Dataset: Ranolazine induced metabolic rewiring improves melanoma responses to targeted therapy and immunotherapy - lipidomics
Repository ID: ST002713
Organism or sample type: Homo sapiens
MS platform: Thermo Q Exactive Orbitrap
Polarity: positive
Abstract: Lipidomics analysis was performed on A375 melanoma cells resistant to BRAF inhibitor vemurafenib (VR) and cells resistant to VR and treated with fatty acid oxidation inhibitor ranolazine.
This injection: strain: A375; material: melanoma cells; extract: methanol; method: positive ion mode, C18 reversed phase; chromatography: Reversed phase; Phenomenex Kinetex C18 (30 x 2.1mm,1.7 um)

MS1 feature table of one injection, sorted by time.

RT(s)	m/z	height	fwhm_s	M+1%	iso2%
59	464.2078	1.9e5	6	30	-
59	534.2863	9.5e4	6	35	-
59	341.1390	8.8e4	9	-	-
59	492.2395	3.3e4	5	-	-
59	235.0970	2.5e4	5	-	-
59	362.2907	1.7e4	16	-	-
59	365.2300	1.5e4	13	-	-
59	242.1391	1.3e4	13	-	-
60	140.0022	9.9e4	84	-	-
60	603.2941	2.9e4	10	-	-
60	145.0975	2.8e4	81	-	-
60	186.0800	2.2e4	58	-	-
60	288.2902	1.8e4	5	-	-
60	265.2532	1.7e4	9	-	-
60	292.1759	1.3e4	12	-	-
61	385.2738	3.7e4	7	-	-
61	158.0129	3.5e4	68	-	-
61	199.9995	3.5e4	69	-	-
61	385.2220	1.5e4	16	-	-
63	479.3244	5.2e4	8	-	-
63	660.4906	3.8e4	5	-	-
63	262.1654	1.7e4	27	-	-
63	310.2017	1.6e4	10	-	-
63	335.2213	1.5e4	12	-	-
63	291.1957	1.5e4	12	-	-
64	616.4641	6.1e4	5	-	-
64	371.3278	2.9e4	25	-	-
64	251.1859	2.5e4	75	-	-
64	153.1026	1.6e4	27	-	-
64	154.1423	1.5e4	8	-	-
65	230.2484	1.5e5	47	-	-
65	528.4116	1.1e5	5	-	-
65	572.4378	7.7e4	5	-	-
65	177.0914	1.6e4	18	-	-
65	209.1289	1.6e4	42	-	-
65	211.0973	1.4e4	16	-	-
67	484.3854	1.2e5	5	-	-
67	363.2898	2.9e4	12	-	-
67	419.3159	1.7e4	18	-	-
67	276.1448	1.6e4	18	-	-
